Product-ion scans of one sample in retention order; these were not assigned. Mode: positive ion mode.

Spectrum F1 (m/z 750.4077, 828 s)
++++ [>60%]: 709.381
+++ [25-60%]: 710.386 / 711.382
++ [5-25%]: 334.078 / 693.357 / 712.386
+ [<5%]: 471.149 / 631.432 / 694.321 / 713.394

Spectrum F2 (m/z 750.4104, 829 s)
++++ [>60%]: 709.383
+++ [25-60%]: 710.387 / 711.382
++ [5-25%]: 693.351 / 694.361 / 712.381
+ [<5%]: 331.149 / 387.212 / 487.188 / 653.324

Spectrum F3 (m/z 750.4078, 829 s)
++++ [>60%]: 709.382
+++ [25-60%]: 710.389 / 711.382
++ [5-25%]: 471.154 / 693.357 / 694.359 / 695.348 / 712.387
+ [<5%]: 521.231 / 713.390

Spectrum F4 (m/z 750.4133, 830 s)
++++ [>60%]: 709.382
+++ [25-60%]: 710.388 / 711.381
++ [5-25%]: 693.351 / 694.356 / 712.385
+ [<5%]: 331.147 / 695.353 / 709.312 / 713.393

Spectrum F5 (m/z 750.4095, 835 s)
++++ [>60%]: 709.386
+++ [25-60%]: 710.390 / 711.388
++ [5-25%]: 219.095 / 333.068 / 693.361 / 694.355 / 695.347 / 696.356 / 712.387

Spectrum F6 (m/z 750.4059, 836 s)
++++ [>60%]: 709.383
+++ [25-60%]: 710.382 / 711.382
++ [5-25%]: 271.076 / 315.061 / 473.160 / 631.430 / 693.336 / 694.374 / 712.384

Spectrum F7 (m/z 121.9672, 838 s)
++++ [>60%]: 121.967
+ [<5%]: 91.965 / 100.945

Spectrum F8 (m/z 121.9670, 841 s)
++++ [>60%]: 121.967
+ [<5%]: 100.949 / 103.956 / 105.955

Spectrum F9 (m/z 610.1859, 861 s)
++++ [>60%]: 355.073 / 610.187
+++ [25-60%]: 356.074
++ [5-25%]: 149.045 / 239.097 / 267.002 / 281.053 / 285.014 / 299.062 / 357.071

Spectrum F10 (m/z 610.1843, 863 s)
++++ [>60%]: 355.071 / 610.186
+++ [25-60%]: 299.064 / 356.073
++ [5-25%]: 149.045 / 239.096 / 267.002 / 281.054 / 285.014 / 357.070

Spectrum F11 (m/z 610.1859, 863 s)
++++ [>60%]: 355.072 / 610.187
+++ [25-60%]: 299.062
++ [5-25%]: 221.084 / 239.099 / 267.003 / 281.053 / 285.011 / 356.077 / 357.072

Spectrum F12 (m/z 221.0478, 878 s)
++++ [>60%]: 162.009
+++ [25-60%]: 138.997 / 148.991 / 221.048
++ [5-25%]: 140.989 / 150.983 / 151.971 / 164.006 / 197.025 / 198.982

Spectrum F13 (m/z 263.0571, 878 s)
++++ [>60%]: 181.005
+++ [25-60%]: 204.021
++ [5-25%]: 131.966 / 140.989 / 144.987 / 146.979 / 180.009 / 191.001 / 224.030 / 245.114

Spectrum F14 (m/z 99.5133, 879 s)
++++ [>60%]: 88.005 / 97.008
+++ [25-60%]: 98.007
++ [5-25%]: 76.929 / 78.998 / 84.995 / 89.002 / 96.010 / 96.959

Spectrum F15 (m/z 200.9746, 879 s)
++++ [>60%]: 159.976 / 177.981
+++ [25-60%]: 178.986
++ [5-25%]: 133.975 / 141.993 / 150.958 / 155.977 / 158.975 / 187.977 / 200.975

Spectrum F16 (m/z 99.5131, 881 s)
++++ [>60%]: 97.010
+++ [25-60%]: 88.005
++ [5-25%]: 74.939 / 79.002 / 89.001 / 96.009 / 98.008
+ [<5%]: 79.998 / 91.008 / 95.877

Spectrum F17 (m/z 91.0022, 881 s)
++++ [>60%]: 88.005
+++ [25-60%]: 89.003
++ [5-25%]: 79.000
+ [<5%]: 79.993 / 83.998 / 88.025

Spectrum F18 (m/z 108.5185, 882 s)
++++ [>60%]: 87.006
+++ [25-60%]: 77.002 / 77.999 / 82.929 / 85.998 / 88.024 / 96.008 / 98.011 / 99.015 / 99.950

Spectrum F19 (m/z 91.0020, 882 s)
++++ [>60%]: 88.005
+++ [25-60%]: 89.003
++ [5-25%]: 78.998 / 79.022 / 86.997 / 88.026 / 91.002

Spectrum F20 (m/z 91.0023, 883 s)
++++ [>60%]: 88.005
++ [5-25%]: 78.997 / 80.009 / 82.927 / 83.998 / 86.018 / 87.005 / 89.000 / 89.040 / 91.002

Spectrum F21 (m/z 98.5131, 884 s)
++++ [>60%]: 87.005
+++ [25-60%]: 96.010 / 97.012
++ [5-25%]: 78.000 / 82.997 / 86.005 / 88.004 / 88.025 / 89.002 / 90.947

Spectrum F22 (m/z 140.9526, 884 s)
++++ [>60%]: 140.952
++ [5-25%]: 90.947 / 97.030 / 100.941 / 102.963 / 111.948 / 116.986 / 131.951
+ [<5%]: 115.942 / 119.971

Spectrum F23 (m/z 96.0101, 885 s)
++++ [>60%]: 92.999
++ [5-25%]: 83.997 / 86.007 / 92.014

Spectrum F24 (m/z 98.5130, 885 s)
++++ [>60%]: 87.005
+++ [25-60%]: 96.011
++ [5-25%]: 77.998 / 89.021 / 91.917
+ [<5%]: 82.000 / 89.104

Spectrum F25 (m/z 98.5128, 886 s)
++++ [>60%]: 87.005
++ [5-25%]: 77.996 / 86.006 / 88.005 / 95.012 / 96.009 / 97.010
+ [<5%]: 90.947

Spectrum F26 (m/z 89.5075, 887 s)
++++ [>60%]: 87.005
++ [5-25%]: 78.000 / 86.008
+ [<5%]: 82.996 / 88.007

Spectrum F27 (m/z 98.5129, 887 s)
++++ [>60%]: 87.005 / 96.011
+++ [25-60%]: 97.009
++ [5-25%]: 78.001 / 79.000 / 79.023 / 81.959 / 82.997 / 88.003 / 95.013

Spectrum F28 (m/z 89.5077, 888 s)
++++ [>60%]: 87.005
+++ [25-60%]: 78.000
++ [5-25%]: 86.007
+ [<5%]: 82.998 / 85.026 / 88.004

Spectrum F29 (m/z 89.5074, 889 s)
++++ [>60%]: 87.005
++ [5-25%]: 78.000 / 86.007 / 88.003
+ [<5%]: 79.997 / 82.997

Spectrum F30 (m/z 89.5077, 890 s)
++++ [>60%]: 87.005
++ [5-25%]: 78.001 / 86.008
+ [<5%]: 79.018 / 82.993

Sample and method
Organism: Citrus sinensis
Acquired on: maXis 4G
Material: leaf
Strain: Valencia orange
Extract: ethanol
Project: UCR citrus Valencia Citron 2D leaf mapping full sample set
